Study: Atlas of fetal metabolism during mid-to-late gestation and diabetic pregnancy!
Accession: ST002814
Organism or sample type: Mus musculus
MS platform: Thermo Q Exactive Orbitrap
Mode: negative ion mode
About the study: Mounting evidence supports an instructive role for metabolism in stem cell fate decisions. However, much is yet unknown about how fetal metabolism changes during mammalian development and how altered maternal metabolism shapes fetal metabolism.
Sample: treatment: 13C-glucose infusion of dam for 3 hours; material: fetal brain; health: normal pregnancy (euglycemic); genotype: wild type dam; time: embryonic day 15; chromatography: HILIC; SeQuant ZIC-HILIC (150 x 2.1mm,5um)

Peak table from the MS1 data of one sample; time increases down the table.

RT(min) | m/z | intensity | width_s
1.49 | 283.3285 | 8.9e4 | 23
1.49 | 359.1434 | 8.8e4 | 20
1.49 | 854.5888 | 8.2e4 | 14
1.49 | 307.2630 | 7.7e4 | 14
1.49 | 742.5358 | 7.2e4 | 47
1.49 | 838.5197 | 7.2e4 | 23
1.49 | 295.2259 | 7.0e4 | 20
1.49 | 87.8371 | 6.8e4 | 29
1.49 | 776.5445 | 6.6e4 | 35
1.49 | 223.0270 | 6.5e4 | 38
1.49 | 84.9464 | 4.4e4 | 35
1.49 | 91.0632 | 4.3e4 | 41
1.49 | 93.7299 | 4.0e4 | 11
1.49 | 96.2851 | 3.2e4 | 11
1.54 | 326.2684 | 2.4e5 | 23
1.54 | 265.1468 | 2.1e5 | 17
1.54 | 402.2924 | 1.9e5 | 17
1.54 | 321.1723 | 1.8e5 | 17
1.54 | 280.2342 | 1.8e5 | 23
1.54 | 336.3258 | 1.8e5 | 29
1.54 | 313.0773 | 1.7e5 | 23
1.54 | 227.2893 | 1.5e5 | 18
1.54 | 280.2981 | 1.5e5 | 29
1.54 | 329.2493 | 1.5e5 | 32
1.54 | 70.8157 | 1.3e5 | 23
1.54 | 88.1725 | 1.2e5 | 17
1.54 | 259.2452 | 1.2e5 | 15
1.54 | 267.0912 | 1.2e5 | 17
1.54 | 225.1846 | 1.1e5 | 18
1.54 | 801.5712 | 9.2e4 | 38
1.54 | 322.2376 | 9.2e4 | 20
1.54 | 295.1222 | 8.9e4 | 11
1.54 | 88.0597 | 8.9e4 | 38
1.54 | 93.6183 | 8.3e4 | 18
1.54 | 91.2871 | 8.1e4 | 14
1.54 | 799.5590 | 7.9e4 | 29
1.54 | 339.3250 | 7.7e4 | 20
1.54 | 277.2162 | 7.6e4 | 20
1.54 | 91.2424 | 7.2e4 | 23
1.54 | 890.5520 | 7.1e4 | 14
1.54 | 362.2356 | 7.0e4 | 26
1.54 | 309.2783 | 6.9e4 | 20
1.54 | 806.5524 | 6.7e4 | 35
1.54 | 267.2319 | 6.4e4 | 18
1.54 | 275.1673 | 6.1e4 | 11
1.59 | 356.2791 | 1.8e5 | 26
1.59 | 280.2886 | 1.8e5 | 26
1.59 | 483.2729 | 1.6e5 | 20
1.59 | 305.2470 | 1.5e5 | 23
1.59 | 255.1959 | 1.4e5 | 26
1.59 | 293.1771 | 1.3e5 | 20
1.59 | 270.2065 | 1.3e5 | 17
1.59 | 280.1956 | 1.2e5 | 20
1.59 | 806.5877 | 1.2e5 | 32
1.59 | 182.9905 | 1.1e5 | 72
1.59 | 281.3910 | 1.1e5 | 21
1.59 | 255.1728 | 1.1e5 | 18
1.59 | 239.2003 | 1.1e5 | 15
1.59 | 341.2685 | 1.1e5 | 17
1.59 | 90.9518 | 1.1e5 | 26
1.59 | 255.2862 | 9.9e4 | 23
1.59 | 401.3250 | 9.6e4 | 26
1.59 | 183.0292 | 9.2e4 | 17
1.59 | 431.3356 | 9.2e4 | 26
1.59 | 251.2003 | 8.6e4 | 12
1.59 | 335.1847 | 8.4e4 | 26
1.59 | 716.5192 | 8.2e4 | 38
1.59 | 285.2211 | 7.4e4 | 18
1.59 | 309.1728 | 7.1e4 | 17
1.59 | 249.1846 | 6.9e4 | 18
1.59 | 393.2758 | 6.7e4 | 26
1.59 | 243.1952 | 6.6e4 | 21
1.59 | 205.1904 | 6.5e4 | 18
1.59 | 828.5721 | 5.4e4 | 32
1.59 | 85.1703 | 5.0e4 | 26
1.64 | 340.2474 | 2.1e5 | 20
1.64 | 412.1874 | 1.8e5 | 23
1.64 | 241.1798 | 1.8e5 | 15
1.64 | 524.2966 | 1.5e5 | 20
1.64 | 339.2273 | 1.5e5 | 18
1.64 | 269.1386 | 1.5e5 | 21
1.64 | 599.3175 | 1.4e5 | 26
1.64 | 197.1531 | 1.4e5 | 15
1.64 | 368.2611 | 1.3e5 | 26
1.64 | 244.1365 | 1.3e5 | 12
1.64 | 373.2941 | 1.2e5 | 18
1.64 | 311.2214 | 1.1e5 | 20
1.64 | 373.2578 | 1.1e5 | 26
1.64 | 371.2785 | 1.1e5 | 20
1.64 | 241.0708 | 1.1e5 | 15
1.64 | 804.5728 | 1.0e5 | 29
1.64 | 720.8938 | 9.7e4 | 27
1.64 | 778.5572 | 9.1e4 | 26
1.64 | 522.2815 | 8.9e4 | 21
1.64 | 403.3049 | 8.6e4 | 20
1.64 | 307.2744 | 7.8e4 | 21
1.64 | 313.2370 | 7.6e4 | 23
1.64 | 681.2936 | 7.0e4 | 20
1.64 | 897.6010 | 6.7e4 | 35
1.64 | 568.2653 | 6.0e4 | 23
1.69 | 401.1585 | 2.0e5 | 21
1.69 | 738.4895 | 1.9e5 | 29
1.69 | 280.2014 | 1.8e5 | 18
1.69 | 385.1640 | 1.8e5 | 21
1.69 | 211.1325 | 1.8e5 | 15
1.69 | 276.2323 | 1.7e5 | 21
1.69 | 198.1848 | 1.5e5 | 18
1.69 | 169.1216 | 1.4e5 | 15
1.69 | 253.1435 | 1.3e5 | 15
1.69 | 310.3103 | 1.2e5 | 29
1.69 | 183.1374 | 1.0e5 | 18
1.69 | 278.1946 | 9.5e4 | 15
1.69 | 199.1326 | 9.4e4 | 27
1.69 | 341.2427 | 9.4e4 | 18
1.69 | 306.2059 | 9.4e4 | 21
1.69 | 213.1481 | 9.2e4 | 15
1.69 | 255.2057 | 9.1e4 | 15
1.69 | 256.1895 | 7.7e4 | 26
1.69 | 789.5105 | 7.2e4 | 29
1.69 | 205.1271 | 6.4e4 | 12
1.69 | 139.1111 | 5.2e4 | 18
1.69 | 70.3167 | 4.6e4 | 18
1.74 | 478.2913 | 2.0e5 | 27
1.74 | 467.1578 | 1.9e5 | 12
1.74 | 182.9347 | 1.4e5 | 108
1.74 | 462.2971 | 1.2e5 | 21
1.74 | 604.3229 | 1.2e5 | 21
1.74 | 464.3125 | 1.0e5 | 21
1.74 | 187.1323 | 9.4e4 | 23
1.74 | 324.2169 | 8.2e4 | 14
1.74 | 239.1276 | 5.0e4 | 15
1.78 | 436.2812 | 2.4e5 | 21
1.78 | 171.1010 | 2.1e5 | 20
1.78 | 141.0904 | 2.0e5 | 14
1.78 | 326.2322 | 1.8e5 | 27
1.78 | 185.1167 | 1.5e5 | 21
1.78 | 243.1590 | 1.5e5 | 24
1.78 | 341.2790 | 1.3e5 | 24
1.78 | 343.1898 | 1.2e5 | 18
1.78 | 242.1749 | 1.1e5 | 12
1.78 | 580.3228 | 1.1e5 | 21
1.78 | 163.1112 | 1.1e5 | 14
1.78 | 465.1425 | 9.8e4 | 12
1.78 | 460.3260 | 8.9e4 | 18
1.78 | 450.2611 | 7.7e4 | 14
1.78 | 184.1327 | 5.0e4 | 12
1.78 | 184.9865 | 4.5e4 | 65
1.83 | 170.1170 | 2.1e5 | 23
1.83 | 554.3064 | 1.7e5 | 18
1.83 | 255.1833 | 1.7e5 | 35
1.83 | 232.0676 | 1.6e5 | 15
1.83 | 431.1334 | 1.3e5 | 24
1.83 | 409.2341 | 1.3e5 | 21
1.83 | 528.2909 | 1.2e5 | 17
1.83 | 285.2055 | 1.0e5 | 23
1.83 | 93.6186 | 4.6e4 | 18
1.88 | 227.1753 | 2.3e5 | 12
1.88 | 313.1181 | 1.5e5 | 12
1.88 | 182.9711 | 9.8e4 | 732
1.88 | 213.1119 | 6.5e4 | 15
1.88 | 156.1013 | 3.8e4 | 21
1.93 | 188.0372 | 1.5e5 | 9
1.93 | 173.1167 | 1.5e5 | 21
1.93 | 183.1011 | 1.4e5 | 15
1.93 | 127.0748 | 9.9e4 | 12
1.93 | 164.9764 | 9.3e4 | 12
1.93 | 229.1543 | 8.9e4 | 12
1.93 | 283.3918 | 7.2e4 | 18
1.93 | 145.0853 | 7.0e4 | 15
1.93 | 155.0697 | 6.3e4 | 18
1.93 | 185.0267 | 4.7e4 | 59
1.93 | 197.0804 | 3.7e4 | 21
1.98 | 152.0699 | 2.0e5 | 9
1.98 | 200.1277 | 1.7e5 | 12
1.98 | 242.1385 | 1.4e5 | 9
1.98 | 143.0697 | 1.4e5 | 30
1.98 | 185.0802 | 1.3e5 | 12
1.98 | 201.1117 | 1.2e5 | 15
1.98 | 173.0803 | 1.2e5 | 12
1.98 | 172.1327 | 1.2e5 | 9
1.98 | 187.0960 | 1.1e5 | 12
1.98 | 218.0479 | 1.1e5 | 12
1.98 | 378.2398 | 1.1e5 | 12
1.98 | 169.0856 | 1.0e5 | 12
1.98 | 226.1072 | 8.8e4 | 18
1.98 | 215.0910 | 8.6e4 | 28
1.98 | 278.1056 | 7.4e4 | 9
1.98 | 189.1116 | 6.2e4 | 18
1.98 | 227.0912 | 4.4e4 | 43
1.98 | 243.1224 | 4.2e4 | 12
1.98 | 213.0761 | 3.7e4 | 53
1.98 | 216.0863 | 3.4e4 | 25
2.03 | 185.1279 | 1.2e5 | 22
2.03 | 145.0489 | 1.1e5 | 56
2.03 | 140.0700 | 1.0e5 | 43
2.03 | 113.0227 | 7.4e4 | 35
2.03 | 161.0349 | 4.3e4 | 16
2.03 | 243.0860 | 3.9e4 | 31
2.03 | 137.0227 | 3.6e4 | 19
2.03 | 244.1176 | 3.4e4 | 31
